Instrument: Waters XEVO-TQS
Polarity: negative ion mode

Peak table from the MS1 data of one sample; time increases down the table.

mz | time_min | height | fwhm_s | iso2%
172.468 | 2.74 | 3.7e6 | 50 | -
202.046 | 2.74 | 3.4e6 | 21 | -
174.709 | 2.74 | 3.4e6 | 42 | -
174.517 | 2.74 | 3.1e6 | 29 | -
174.581 | 2.74 | 3.0e6 | 26 | -
174.325 | 2.74 | 2.8e6 | 26 | -
153.710 | 2.74 | 2.8e6 | 26 | -
174.389 | 2.74 | 2.7e6 | 11 | -
478.787 | 2.74 | 2.7e6 | 47 | -
174.773 | 2.74 | 2.6e6 | 50 | -
173.172 | 2.74 | 2.5e6 | 13 | -
153.646 | 2.74 | 2.4e6 | 18 | -
153.838 | 2.74 | 2.4e6 | 13 | -
153.518 | 2.74 | 2.1e6 | 11 | -
154.030 | 2.74 | 2.0e6 | 16 | -
193.659 | 2.74 | 1.8e6 | 21 | -
136.424 | 2.74 | 1.6e6 | 13 | -
175.221 | 2.74 | 1.3e6 | 29 | -
198.141 | 2.79 | 1.1e7 | 18 | -
195.260 | 2.79 | 1.0e7 | 18 | -
199.293 | 2.79 | 8.6e6 | 18 | -
200.125 | 2.79 | 8.4e6 | 16 | -
179.382 | 2.79 | 8.1e6 | 55 | -
212.161 | 2.79 | 7.9e6 | 11 | -
196.156 | 2.79 | 7.9e6 | 26 | -
211.585 | 2.79 | 7.6e6 | 11 | -
211.905 | 2.79 | 7.5e6 | 11 | -
211.841 | 2.79 | 7.4e6 | 11 | -
211.649 | 2.79 | 7.3e6 | 11 | -
195.196 | 2.79 | 6.4e6 | 18 | -
211.073 | 2.79 | 6.2e6 | 16 | -
114.976 | 2.79 | 5.8e6 | 42 | -
282.902 | 2.79 | 5.8e6 | 113 | -
197.180 | 2.79 | 5.7e6 | 21 | -
201.726 | 2.79 | 4.7e6 | 21 | -
199.229 | 2.79 | 4.7e6 | 18 | -
196.220 | 2.79 | 4.7e6 | 18 | -
201.534 | 2.79 | 4.6e6 | 18 | -
210.433 | 2.79 | 4.1e6 | 13 | -
201.854 | 2.79 | 4.1e6 | 16 | -
114.912 | 2.79 | 4.0e6 | 42 | -
115.232 | 2.79 | 4.0e6 | 29 | -
200.189 | 2.79 | 3.5e6 | 18 | -
200.253 | 2.79 | 2.9e6 | 11 | -
153.774 | 2.79 | 2.4e6 | 21 | -
259.535 | 2.79 | 2.3e6 | 21 | -
198.269 | 2.79 | 2.3e6 | 18 | -
193.787 | 2.79 | 1.9e6 | 13 | -
283.990 | 2.79 | 1.8e6 | 24 | -
256.526 | 2.79 | 1.5e6 | 32 | -
178.678 | 2.83 | 1.2e7 | 129 | -
199.997 | 2.83 | 1.1e7 | 18 | -
198.205 | 2.83 | 6.0e6 | 18 | -
170.804 | 2.83 | 5.9e6 | 47 | -
254.734 | 2.83 | 5.3e6 | 47 | -
115.104 | 2.83 | 4.7e6 | 76 | -
200.958 | 2.83 | 4.3e6 | 47 | -
201.406 | 2.83 | 3.9e6 | 21 | -
201.470 | 2.83 | 3.4e6 | 26 | -
179.959 | 2.83 | 3.0e6 | 34 | -
172.404 | 2.83 | 3.0e6 | 42 | -
202.110 | 2.83 | 2.8e6 | 13 | -
178.422 | 2.83 | 2.7e6 | 66 | -
256.398 | 2.83 | 2.2e6 | 40 | -
252.877 | 2.83 | 1.8e6 | 71 | -
180.279 | 2.83 | 1.6e6 | 116 | -
179.318 | 2.87 | 1.1e7 | 116 | -
255.182 | 2.87 | 7.2e6 | 87 | -
174.453 | 2.87 | 2.7e6 | 32 | -
123.939 | 2.87 | 2.6e6 | 53 | -
219.779 | 2.87 | 2.5e6 | 11 | -
256.334 | 2.87 | 2.2e6 | 32 | -
258.191 | 2.87 | 2.0e6 | 11 | -
253.005 | 2.87 | 2.0e6 | 42 | -
197.116 | 2.87 | 1.8e6 | 18 | -
255.758 | 2.92 | 1.2e7 | 11 | -
255.374 | 2.92 | 1.2e7 | 21 | -
255.566 | 2.92 | 1.1e7 | 16 | -
255.630 | 2.92 | 1.1e7 | 13 | -
255.822 | 2.92 | 1.1e7 | 16 | -
178.614 | 2.92 | 1.0e7 | 119 | -
255.438 | 2.92 | 1.0e7 | 29 | -
255.246 | 2.92 | 1.0e7 | 24 | -
257.551 | 2.92 | 9.8e6 | 16 | -
257.487 | 2.92 | 9.8e6 | 13 | -
257.679 | 2.92 | 9.5e6 | 16 | -
255.886 | 2.92 | 9.2e6 | 24 | -
257.807 | 2.92 | 8.5e6 | 16 | -
255.950 | 2.92 | 8.4e6 | 16 | -
257.743 | 2.92 | 8.2e6 | 18 | -
256.014 | 2.92 | 7.9e6 | 18 | -
257.615 | 2.92 | 7.7e6 | 18 | -
257.935 | 2.92 | 7.4e6 | 13 | -
257.423 | 2.92 | 6.8e6 | 16 | -
256.142 | 2.92 | 6.2e6 | 26 | -
258.063 | 2.92 | 5.8e6 | 16 | -
257.359 | 2.92 | 5.8e6 | 16 | -
257.295 | 2.92 | 5.6e6 | 16 | -
449.917 | 2.92 | 5.3e6 | 29 | -
283.478 | 2.92 | 4.7e6 | 24 | -
257.231 | 2.92 | 4.7e6 | 13 | -
172.788 | 2.92 | 4.1e6 | 47 | -
219.651 | 2.92 | 4.0e6 | 21 | -
258.127 | 2.92 | 3.9e6 | 13 | -
201.342 | 2.92 | 3.8e6 | 21 | -
261.648 | 2.92 | 3.8e6 | 16 | -
259.471 | 2.92 | 3.7e6 | 26 | -
259.663 | 2.92 | 3.7e6 | 21 | -
115.168 | 2.92 | 3.7e6 | 42 | -
259.919 | 2.92 | 3.6e6 | 24 | -
259.727 | 2.92 | 3.4e6 | 21 | -
256.206 | 2.92 | 3.0e6 | 37 | -
200.701 | 2.92 | 2.9e6 | 63 | -
259.599 | 2.92 | 2.9e6 | 29 | -
261.776 | 2.92 | 2.6e6 | 18 | -
259.791 | 2.92 | 2.5e6 | 24 | -
117.153 | 2.92 | 2.5e6 | 34 | -
219.715 | 2.92 | 2.1e6 | 11 | -
219.843 | 2.92 | 2.1e6 | 13 | -
256.270 | 2.92 | 1.8e6 | 40 | -
125.476 | 2.92 | 1.3e6 | 24 | -
255.502 | 2.96 | 1.1e7 | 18 | -
255.310 | 2.96 | 1.1e7 | 26 | -
257.999 | 2.96 | 7.1e6 | 13 | -
257.871 | 2.96 | 6.8e6 | 16 | -
256.078 | 2.96 | 6.0e6 | 26 | -
151.021 | 2.96 | 5.4e6 | 113 | -
151.085 | 2.96 | 5.3e6 | 84 | -
169.011 | 2.96 | 4.8e6 | 26 | -
168.691 | 2.96 | 4.4e6 | 32 | -
172.980 | 2.96 | 3.8e6 | 37 | -
168.819 | 2.96 | 3.6e6 | 42 | -
168.435 | 2.96 | 3.4e6 | 37 | -
123.811 | 2.96 | 3.2e6 | 24 | -
168.883 | 2.96 | 3.1e6 | 53 | -
259.855 | 2.96 | 2.7e6 | 26 | -
179.767 | 2.96 | 2.5e6 | 21 | -
261.520 | 2.96 | 2.2e6 | 11 | -
479.299 | 2.96 | 2.1e6 | 50 | -
254.862 | 3.01 | 6.7e6 | 53 | -
115.040 | 3.01 | 5.1e6 | 32 | -
172.852 | 3.01 | 5.1e6 | 45 | -
140.777 | 3.01 | 4.8e6 | 53 | -
170.996 | 3.01 | 4.7e6 | 42 | -
478.723 | 3.01 | 4.5e6 | 32 | -
170.612 | 3.01 | 4.0e6 | 42 | -
201.022 | 3.01 | 4.0e6 | 55 | -
174.965 | 3.01 | 3.5e6 | 50 | -
173.044 | 3.01 | 3.2e6 | 45 | -
171.124 | 3.01 | 2.9e6 | 55 | -
168.947 | 3.01 | 2.9e6 | 47 | -
168.499 | 3.01 | 2.8e6 | 32 | -
150.445 | 3.01 | 2.7e6 | 29 | -
261.584 | 3.01 | 2.7e6 | 16 | -
179.831 | 3.01 | 2.6e6 | 34 | -
179.639 | 3.01 | 2.5e6 | 26 | -
179.895 | 3.01 | 2.5e6 | 40 | -
116.704 | 3.01 | 2.4e6 | 129 | -
170.291 | 3.01 | 2.4e6 | 37 | -
151.341 | 3.01 | 2.4e6 | 37 | -
123.491 | 3.01 | 2.3e6 | 13 | -
498.567 | 3.01 | 1.9e6 | 21 | -
171.252 | 3.01 | 1.4e6 | 32 | -
284.246 | 3.01 | 1.3e6 | 55 | -
217.219 | 3.05 | 1.1e7 | 37 | -
140.905 | 3.05 | 5.4e6 | 47 | -
140.713 | 3.05 | 5.0e6 | 55 | -
170.676 | 3.05 | 4.2e6 | 32 | -
140.649 | 3.05 | 4.0e6 | 53 | -
170.548 | 3.05 | 3.9e6 | 26 | -
172.596 | 3.05 | 3.8e6 | 34 | -
146.923 | 3.05 | 3.4e6 | 11 | -
171.188 | 3.05 | 3.4e6 | 26 | -
175.029 | 3.05 | 3.3e6 | 50 | -
170.355 | 3.05 | 3.1e6 | 24 | -
171.060 | 3.05 | 3.0e6 | 47 | -
169.139 | 3.05 | 2.5e6 | 13 | -
499.015 | 3.05 | 2.1e6 | 18 | -
200.509 | 3.05 | 1.9e6 | 45 | -
125.668 | 3.05 | 1.8e6 | 47 | -
498.439 | 3.05 | 1.7e6 | 32 | -
171.572 | 3.05 | 1.7e6 | 34 | -
227.014 | 3.05 | 1.3e6 | 13 | -
201.086 | 3.09 | 5.7e6 | 32 | -
172.724 | 3.09 | 5.1e6 | 42 | -
150.829 | 3.09 | 4.9e6 | 55 | -
172.660 | 3.09 | 4.5e6 | 34 | -
170.484 | 3.09 | 4.4e6 | 26 | -
140.585 | 3.09 | 4.3e6 | 50 | -
168.755 | 3.09 | 3.6e6 | 40 | -
150.573 | 3.09 | 3.4e6 | 71 | -
170.419 | 3.09 | 3.2e6 | 24 | -
172.340 | 3.09 | 2.9e6 | 61 | -
479.107 | 3.09 | 2.6e6 | 18 | -
478.659 | 3.09 | 2.6e6 | 50 | -
141.353 | 3.09 | 2.2e6 | 42 | -
479.235 | 3.09 | 2.0e6 | 42 | -
123.619 | 3.09 | 2.0e6 | 37 | -
171.892 | 3.09 | 1.5e6 | 37 | -
233.160 | 3.09 | 1.1e6 | 21 | -
